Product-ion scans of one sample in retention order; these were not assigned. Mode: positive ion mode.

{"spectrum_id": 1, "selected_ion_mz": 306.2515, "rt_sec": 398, "productMz": [67.0531, 70.0654, 72.0790, 81.0706, 84.0805, 86.0946, 98.0921, 100.0758, 110.0945, 111.0997, 115.0907, 116.0887, 138.1254, 153.1041, 169.1335, 176.1422, 178.1213, 178.1577, 183.1539, 192.1854, 206.1547, 207.1623, 208.1706, 237.2000, 247.2088, 247.2490, 275.2057], "h": [92, 92, 146, 68, 999, 223, 72, 473, 309, 57, 83, 69, 224, 92, 82, 51, 55, 239, 50, 75, 317, 64, 56, 51, 51, 75, 60]}

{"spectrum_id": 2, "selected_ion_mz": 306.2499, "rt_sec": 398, "productMz": [68.0479, 70.0646, 72.0822, 84.0797, 85.0856, 86.0969, 94.0631, 100.0763, 107.0854, 108.0816, 109.1038, 110.0957, 112.0742, 115.0877, 136.0882, 138.1257, 141.1347, 153.0928, 155.1146, 169.1348, 177.1428, 178.1226, 178.1579, 179.1617, 206.1543, 207.1646, 237.1908, 247.2182], "h": [78, 190, 55, 999, 68, 130, 56, 463, 53, 59, 52, 494, 57, 70, 74, 215, 61, 83, 81, 143, 57, 67, 277, 55, 398, 95, 57, 52]}

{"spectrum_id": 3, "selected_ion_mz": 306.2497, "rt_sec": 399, "productMz": [69.0670, 70.0668, 72.0800, 81.0699, 84.0807, 85.0852, 86.0966, 93.0706, 100.0758, 101.0794, 105.0733, 107.0830, 109.1003, 110.0985, 111.0981, 112.0783, 115.0871, 127.1264, 138.1288, 141.1391, 147.1372, 153.1005, 165.1006, 169.1310, 175.0729, 176.1462, 178.1633, 179.1575, 194.1662, 206.1539, 207.1618, 215.1316, 218.1500, 220.1602, 235.1879, 237.1922], "h": [58, 117, 157, 53, 999, 82, 314, 65, 460, 58, 58, 160, 63, 438, 55, 58, 162, 70, 181, 104, 59, 261, 57, 139, 105, 72, 288, 89, 58, 365, 63, 57, 80, 55, 54, 62]}

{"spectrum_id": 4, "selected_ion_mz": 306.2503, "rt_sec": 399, "productMz": [70.0636, 72.0797, 79.0525, 81.0682, 84.0800, 85.0875, 86.0943, 91.0560, 100.0741, 107.1214, 109.1004, 110.0961, 112.1040, 114.0918, 115.0862, 121.0975, 123.1162, 135.1103, 136.0740, 138.1291, 141.1440, 153.0987, 155.1189, 169.1286, 175.0765, 176.1462, 178.1244, 178.1595, 179.1615, 206.1556, 207.1560, 218.1501, 275.2122, 306.2540], "h": [152, 50, 65, 50, 999, 69, 221, 43, 321, 45, 76, 494, 47, 54, 192, 43, 56, 44, 54, 252, 42, 193, 54, 105, 63, 89, 48, 309, 41, 384, 49, 45, 42, 65]}

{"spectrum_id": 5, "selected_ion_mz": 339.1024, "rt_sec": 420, "productMz": [81.0325, 117.0327, 145.0261, 145.1003, 177.0544, 178.0615, 199.1416, 200.1514, 227.1497, 245.1600], "h": [219, 81, 221, 95, 999, 79, 52, 55, 62, 55]}

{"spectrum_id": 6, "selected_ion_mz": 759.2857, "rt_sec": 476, "productMz": [177.0556, 178.0574, 249.1132, 250.1150, 251.1268, 267.1299, 268.1323, 328.1706, 339.1052, 355.1020, 425.1603, 426.1667, 546.2197], "h": [985, 129, 999, 127, 146, 183, 54, 58, 251, 138, 279, 57, 54]}

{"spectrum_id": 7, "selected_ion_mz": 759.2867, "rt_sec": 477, "productMz": [111.0396, 177.0541, 178.0627, 207.0677, 249.1158, 250.1154, 267.1175, 268.1321, 339.1035, 355.1035, 401.1755, 403.1833, 425.1654], "h": [66, 999, 161, 69, 633, 87, 140, 75, 385, 55, 69, 67, 227]}

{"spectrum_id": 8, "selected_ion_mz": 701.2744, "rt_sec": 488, "productMz": [104.8670, 177.0556, 178.0563, 195.0638, 295.1274, 339.1101, 340.1000, 340.1629], "h": [46, 999, 113, 56, 56, 248, 51, 42]}

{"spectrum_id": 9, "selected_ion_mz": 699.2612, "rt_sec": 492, "productMz": [177.0545, 178.0560, 219.1022, 339.1069], "h": [999, 136, 135, 206]}

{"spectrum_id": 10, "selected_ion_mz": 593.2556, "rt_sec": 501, "productMz": [149.1353, 175.0378, 177.0583, 207.0659, 208.0656, 221.1424, 237.1462, 339.1086, 352.1013, 369.1085], "h": [50, 47, 103, 999, 104, 42, 47, 44, 41, 86]}

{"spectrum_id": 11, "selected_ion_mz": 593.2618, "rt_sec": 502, "productMz": [175.0379, 177.0551, 179.1242, 207.0645, 207.1436, 208.0681, 216.1457, 351.0945, 351.1585, 369.1165], "h": [46, 76, 40, 999, 43, 105, 43, 46, 41, 152]}

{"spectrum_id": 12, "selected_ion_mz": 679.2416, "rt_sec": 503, "productMz": [137.0627, 161.0569, 175.0730, 177.0544, 178.0565, 311.1331, 321.0902, 323.1289, 324.1665, 339.1048, 341.1367], "h": [215, 66, 98, 999, 78, 272, 63, 118, 51, 77, 58]}

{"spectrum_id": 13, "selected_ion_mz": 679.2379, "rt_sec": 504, "productMz": [115.0691, 137.0594, 175.0857, 177.0538, 178.0542, 311.1246, 311.2046, 312.1286, 321.0873, 323.1378, 339.1009, 340.1288, 342.1249], "h": [63, 153, 123, 999, 75, 218, 74, 59, 80, 102, 148, 59, 55]}

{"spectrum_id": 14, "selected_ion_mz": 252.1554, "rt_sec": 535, "productMz": [85.0597, 93.0726, 95.0858, 105.0672, 107.0880, 113.0909, 121.0993, 133.0984, 147.1169, 159.0755, 175.1126, 176.1111, 177.0863, 177.1341, 200.1286, 217.1202, 218.1208], "h": [133, 75, 66, 80, 77, 63, 62, 74, 151, 63, 999, 190, 223, 76, 63, 400, 94]}

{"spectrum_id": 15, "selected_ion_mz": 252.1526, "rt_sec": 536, "productMz": [85.0638, 91.0522, 93.0675, 105.0720, 107.0865, 117.0889, 119.0819, 121.1032, 133.0631, 133.0978, 135.0823, 147.1164, 175.1114, 176.1141, 177.0892, 179.1593, 182.1079, 189.1223, 189.1585, 199.1179, 217.1245, 218.1279], "h": [65, 55, 73, 105, 57, 52, 86, 64, 56, 113, 52, 89, 999, 96, 134, 59, 73, 113, 56, 71, 322, 73]}

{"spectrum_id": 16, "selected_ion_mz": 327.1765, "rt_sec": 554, "productMz": [93.0700, 95.0523, 95.0846, 107.0874, 119.0855, 131.0860, 133.1064, 145.1011, 147.0780, 147.1151, 149.1306, 151.1112, 152.1154, 153.0904, 157.1010, 161.1341, 163.1120, 175.1080, 177.0903, 177.1284, 189.1266, 190.1258, 193.1203, 199.1184, 205.1211, 207.1341, 208.1388, 217.1244, 217.1699, 218.1307, 223.1336, 224.1397, 233.1487, 235.1325, 236.1382, 253.1463], "h": [110, 81, 65, 116, 104, 101, 67, 147, 68, 159, 61, 341, 88, 69, 107, 104, 101, 294, 71, 103, 340, 63, 142, 65, 213, 302, 100, 130, 64, 64, 663, 77, 61, 999, 149, 82]}

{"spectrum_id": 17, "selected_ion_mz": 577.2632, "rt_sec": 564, "productMz": [145.0236, 165.1274, 177.0555, 178.0603, 231.0948, 239.1645, 321.0998, 339.1001], "h": [70, 315, 999, 103, 53, 63, 48, 190]}

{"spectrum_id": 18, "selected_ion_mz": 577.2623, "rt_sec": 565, "productMz": [165.1288, 166.1314, 177.0555, 178.0569, 178.1169, 179.0616, 179.0908, 203.1359, 221.1461, 239.1647, 321.0910, 339.1079, 340.1063], "h": [205, 55, 999, 103, 56, 41, 40, 41, 60, 53, 84, 270, 107]}

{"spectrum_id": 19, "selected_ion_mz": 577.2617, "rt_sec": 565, "productMz": [165.1291, 177.0541, 178.0558, 195.0612, 239.1607, 339.1129], "h": [189, 999, 131, 45, 68, 171]}

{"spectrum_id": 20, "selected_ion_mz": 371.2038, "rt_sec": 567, "productMz": [71.0462, 81.0684, 95.0470, 107.0854, 129.0682, 131.0818, 133.0988, 135.1150, 143.0841, 145.0998, 157.0978, 159.0788, 161.0941, 171.0813, 173.0585, 173.1325, 175.0995, 183.1141, 185.1286, 186.1429, 187.0760, 189.0926, 190.0934, 191.1062, 191.1375, 192.1139, 201.1299, 211.1117, 219.1350, 229.1227, 230.1234, 247.1352, 248.1363, 265.1461, 299.1651, 317.1734], "h": [206, 105, 91, 181, 95, 161, 117, 768, 536, 169, 105, 132, 110, 131, 316, 408, 115, 196, 392, 92, 415, 425, 108, 310, 147, 102, 287, 218, 150, 999, 220, 587, 121, 94, 239, 407]}

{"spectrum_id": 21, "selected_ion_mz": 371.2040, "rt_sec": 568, "productMz": [71.0482, 93.0712, 107.0848, 129.0694, 131.0854, 133.1001, 135.1167, 143.0856, 144.0878, 145.1024, 146.1067, 157.0994, 159.0751, 161.0930, 169.0648, 171.0804, 173.0608, 173.1328, 174.1370, 183.1155, 185.1344, 187.0753, 189.0913, 191.1057, 191.1456, 201.1284, 202.1237, 205.0943, 211.1084, 219.1338, 229.1213, 230.1277, 247.1324, 248.1346, 299.1617, 317.1751], "h": [109, 103, 116, 100, 62, 78, 472, 370, 66, 86, 60, 65, 100, 123, 79, 70, 154, 252, 90, 146, 284, 245, 344, 190, 61, 268, 67, 59, 171, 114, 999, 149, 491, 71, 298, 186]}

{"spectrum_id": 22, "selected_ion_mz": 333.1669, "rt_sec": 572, "productMz": [71.0488, 141.0711, 143.0861, 155.0871, 168.0970, 169.0665, 181.0965, 183.1181, 184.1278, 185.0572, 187.0745, 209.0970, 227.1065, 228.1141, 229.1066, 297.1528, 298.1554, 315.1674], "h": [110, 62, 89, 281, 86, 96, 59, 498, 63, 70, 80, 74, 999, 172, 41, 166, 50, 93]}

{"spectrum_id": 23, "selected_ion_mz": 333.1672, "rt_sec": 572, "productMz": [71.0484, 129.0680, 141.0668, 142.0821, 143.0850, 155.0871, 156.0853, 158.0622, 168.0941, 169.0649, 169.0978, 170.0652, 173.0599, 183.1200, 184.1185, 187.0777, 188.0721, 191.0684, 201.0903, 209.0901, 227.1083, 228.1082, 229.1213, 245.1249, 247.1272, 297.1432, 298.1532, 315.1568, 315.2070], "h": [64, 41, 64, 42, 161, 307, 75, 42, 100, 159, 73, 51, 66, 578, 109, 86, 46, 54, 60, 152, 999, 262, 112, 55, 62, 154, 73, 97, 46]}

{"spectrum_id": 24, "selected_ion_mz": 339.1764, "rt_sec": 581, "productMz": [93.0662, 105.0715, 119.0866, 121.1002, 131.0822, 137.0621, 145.1075, 147.0754, 149.0942, 161.0956, 163.1107, 164.1137, 173.1351, 175.1277, 177.0585, 199.1257, 201.1242, 219.1297, 243.1332, 279.1727], "h": [65, 59, 67, 62, 56, 48, 56, 59, 85, 83, 999, 78, 70, 52, 62, 50, 136, 110, 51, 67]}

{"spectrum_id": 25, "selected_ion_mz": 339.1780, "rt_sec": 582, "productMz": [93.0717, 135.1162, 143.0858, 145.0296, 145.1034, 146.0999, 147.1233, 149.0947, 159.1117, 161.0945, 163.1117, 164.1143, 173.1378, 177.0572, 201.1248, 219.1402, 233.1116, 279.1584, 280.1573], "h": [41, 42, 53, 50, 117, 49, 45, 96, 51, 85, 999, 100, 55, 50, 83, 77, 45, 81, 41]}

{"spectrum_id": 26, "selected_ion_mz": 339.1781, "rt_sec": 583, "productMz": [95.0485, 135.1143, 145.1022, 149.1015, 161.1003, 163.1100, 164.1156, 175.1106, 177.0606, 177.1263, 191.1033, 201.1339, 219.1438, 279.1596], "h": [91, 45, 171, 112, 79, 999, 112, 46, 54, 49, 47, 73, 49, 83]}

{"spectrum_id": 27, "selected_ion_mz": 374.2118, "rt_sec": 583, "productMz": [149.0875, 163.1116, 164.1141, 191.1351, 201.1309, 203.1716, 219.1372, 220.1351, 223.1296, 261.1588, 279.1574, 280.1667], "h": [40, 999, 170, 59, 81, 44, 122, 48, 41, 44, 230, 53]}

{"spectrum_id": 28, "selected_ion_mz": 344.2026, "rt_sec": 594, "productMz": [93.0695, 95.0853, 101.0622, 105.0689, 123.0856, 131.0888, 133.1017, 143.0827, 145.1035, 147.0798, 147.1157, 148.1157, 157.1026, 158.0821, 159.1127, 161.0977, 163.1151, 175.1076, 185.1319, 201.1212, 203.1470, 204.1450, 205.1234, 213.1272, 221.1556, 223.1324, 224.1961, 231.1394, 237.1472, 245.1584, 249.1457, 251.1534, 263.1630, 291.1543, 309.1649, 317.0130], "h": [86, 59, 56, 106, 68, 64, 101, 66, 242, 83, 300, 60, 81, 70, 64, 67, 79, 91, 289, 72, 178, 76, 360, 102, 67, 999, 57, 223, 60, 106, 56, 54, 243, 64, 91, 59]}

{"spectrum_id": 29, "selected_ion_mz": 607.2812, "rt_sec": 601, "productMz": [177.0552, 178.0567, 207.0652, 309.1628, 321.0915, 339.1074, 481.2283], "h": [999, 139, 55, 55, 69, 177, 43]}

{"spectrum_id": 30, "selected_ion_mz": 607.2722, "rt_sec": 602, "productMz": [177.0526, 178.0573, 195.0716, 233.1460, 247.1226, 321.0979, 325.1694, 339.1122, 339.2104, 340.1015], "h": [999, 146, 76, 66, 48, 52, 61, 144, 40, 41]}

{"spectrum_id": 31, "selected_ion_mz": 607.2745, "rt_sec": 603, "productMz": [177.0566, 177.1326, 178.0565, 233.1572, 321.0957, 339.1084, 340.1121], "h": [999, 52, 115, 67, 105, 309, 79]}

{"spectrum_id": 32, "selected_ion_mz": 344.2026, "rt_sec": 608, "productMz": [81.0733, 93.0675, 102.0725, 145.1008, 147.0769, 147.1193, 151.1105, 152.1119, 153.0901, 157.0998, 161.1303, 171.1166, 175.1115, 177.0930, 185.1311, 189.1283, 190.1342, 194.1284, 199.0970, 205.1195, 206.1128, 207.1379, 208.1396, 209.1437, 217.1214, 225.1465, 229.1340, 231.1368, 235.1334, 236.1396, 249.1666, 251.1318, 253.1447, 309.1646, 310.1755, 310.2247], "h": [81, 58, 49, 51, 86, 87, 342, 89, 74, 67, 61, 110, 84, 116, 120, 401, 55, 49, 58, 60, 48, 360, 56, 50, 239, 70, 50, 67, 999, 117, 48, 52, 177, 284, 76, 57]}

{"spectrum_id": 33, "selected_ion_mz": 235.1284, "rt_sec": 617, "productMz": [67.0537, 81.0701, 85.0622, 91.0547, 93.0696, 95.0837, 105.0718, 106.0708, 107.0480, 107.0841, 117.0706, 119.0853, 120.0862, 121.0681, 131.0878, 132.0578, 132.0881, 133.0639, 133.0978, 143.0842, 144.0866, 145.0998, 147.1162, 157.0984, 159.0800, 161.1005, 169.1046, 171.1134, 175.1125, 176.1122, 177.1222, 189.0641, 193.1220, 194.1296, 217.1222, 218.1266], "h": [52, 79, 80, 294, 94, 69, 388, 52, 63, 67, 48, 196, 66, 54, 145, 56, 69, 78, 112, 321, 50, 112, 196, 152, 61, 56, 58, 117, 999, 60, 72, 53, 305, 50, 571, 85]}

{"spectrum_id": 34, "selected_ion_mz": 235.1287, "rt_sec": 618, "productMz": [67.0535, 71.0495, 79.0557, 81.0689, 85.0629, 91.0568, 93.0687, 105.0696, 107.0837, 117.0694, 119.0853, 120.0858, 121.0640, 129.0668, 131.0852, 132.0565, 133.0629, 142.0758, 143.0847, 145.0613, 145.1046, 147.0807, 147.1176, 148.1216, 149.0596, 156.0964, 157.1006, 159.0757, 171.1176, 175.1111, 176.1437, 189.1234, 193.1230, 194.1224, 217.1233, 218.1201], "h": [63, 47, 68, 87, 91, 271, 110, 539, 51, 73, 250, 52, 62, 97, 257, 99, 103, 75, 371, 55, 117, 55, 241, 56, 67, 53, 114, 44, 173, 999, 66, 121, 320, 85, 561, 67]}

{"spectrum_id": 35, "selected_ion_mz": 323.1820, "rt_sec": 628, "productMz": [71.0482, 81.0715, 93.0695, 95.0497, 95.0877, 105.0683, 107.0868, 109.1001, 119.0876, 131.0873, 133.1028, 143.0861, 145.1042, 147.0804, 147.1145, 149.0941, 151.1102, 157.1024, 161.1338, 162.0996, 165.1233, 171.1172, 172.1340, 175.1107, 176.1181, 177.0866, 179.1420, 187.1132, 189.1253, 193.1163, 199.1159, 205.1217, 207.1374, 217.1231, 235.1324, 236.1364], "h": [489, 145, 152, 72, 72, 120, 69, 57, 86, 67, 122, 64, 120, 177, 193, 78, 452, 149, 86, 56, 73, 157, 62, 403, 105, 92, 65, 65, 510, 62, 71, 216, 316, 228, 999, 145]}

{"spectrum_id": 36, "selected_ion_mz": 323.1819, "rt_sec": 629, "productMz": [71.0494, 81.0698, 93.0710, 95.0867, 105.0710, 107.0854, 119.0847, 133.1025, 143.0818, 145.0987, 147.0811, 147.1132, 149.0967, 151.1105, 152.1160, 153.0912, 157.0991, 161.0950, 161.1274, 165.0935, 165.1306, 171.1170, 173.0944, 175.1102, 176.1134, 177.0917, 179.1446, 189.1263, 190.1325, 193.1234, 199.1093, 205.1195, 207.1380, 217.1246, 235.1344, 236.1341], "h": [563, 259, 86, 57, 87, 116, 184, 174, 85, 80, 156, 320, 78, 442, 52, 54, 201, 102, 108, 48, 61, 115, 77, 384, 98, 93, 52, 493, 63, 85, 107, 156, 353, 211, 999, 132]}

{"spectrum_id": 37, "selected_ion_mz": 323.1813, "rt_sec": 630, "productMz": [71.0483, 79.0540, 81.0689, 91.0524, 93.0696, 95.0490, 105.0695, 107.0866, 119.0852, 133.0986, 135.0779, 143.0835, 145.1045, 147.0820, 147.1160, 149.0971, 151.1113, 157.1029, 161.0931, 161.1333, 165.1283, 171.1174, 175.1115, 177.0878, 179.1427, 187.1092, 189.1258, 190.1316, 193.1220, 199.1077, 205.1211, 206.1270, 207.1379, 217.1204, 235.1317, 236.1349], "h": [407, 48, 189, 49, 109, 76, 123, 49, 148, 153, 51, 54, 51, 90, 230, 72, 427, 148, 56, 99, 63, 122, 365, 55, 63, 44, 493, 115, 60, 83, 179, 51, 267, 194, 999, 138]}

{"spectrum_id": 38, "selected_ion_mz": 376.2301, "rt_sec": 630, "productMz": [71.0482, 95.0516, 107.0867, 123.0851, 147.0774, 147.1165, 151.0741, 151.1090, 157.1031, 161.0965, 171.1126, 175.1068, 185.1353, 189.1242, 190.1358, 193.1192, 199.1123, 205.1216, 206.1272, 207.1411, 208.1391, 217.1215, 235.1319, 236.1347, 253.1447, 253.2450, 254.1537, 323.1824, 324.1923], "h": [161, 77, 52, 58, 106, 55, 49, 192, 74, 104, 88, 59, 56, 231, 58, 60, 86, 161, 52, 369, 75, 194, 999, 195, 245, 51, 88, 377, 92]}

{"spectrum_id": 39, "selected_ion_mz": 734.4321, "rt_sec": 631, "productMz": [323.1847, 324.1881, 341.1952, 342.1985, 376.2296], "h": [999, 186, 839, 187, 48]}

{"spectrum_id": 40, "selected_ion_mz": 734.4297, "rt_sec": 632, "productMz": [323.1863, 324.1865, 341.1960, 342.1992, 376.2349], "h": [999, 190, 789, 176, 44]}

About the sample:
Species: Eremophila pungens
Mass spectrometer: micrOTOF-Q II
Preparation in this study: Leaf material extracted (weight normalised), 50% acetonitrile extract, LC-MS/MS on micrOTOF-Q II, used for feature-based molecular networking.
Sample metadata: setting: eremean; phylogenetic clade: h12; material: leaf extract
Title: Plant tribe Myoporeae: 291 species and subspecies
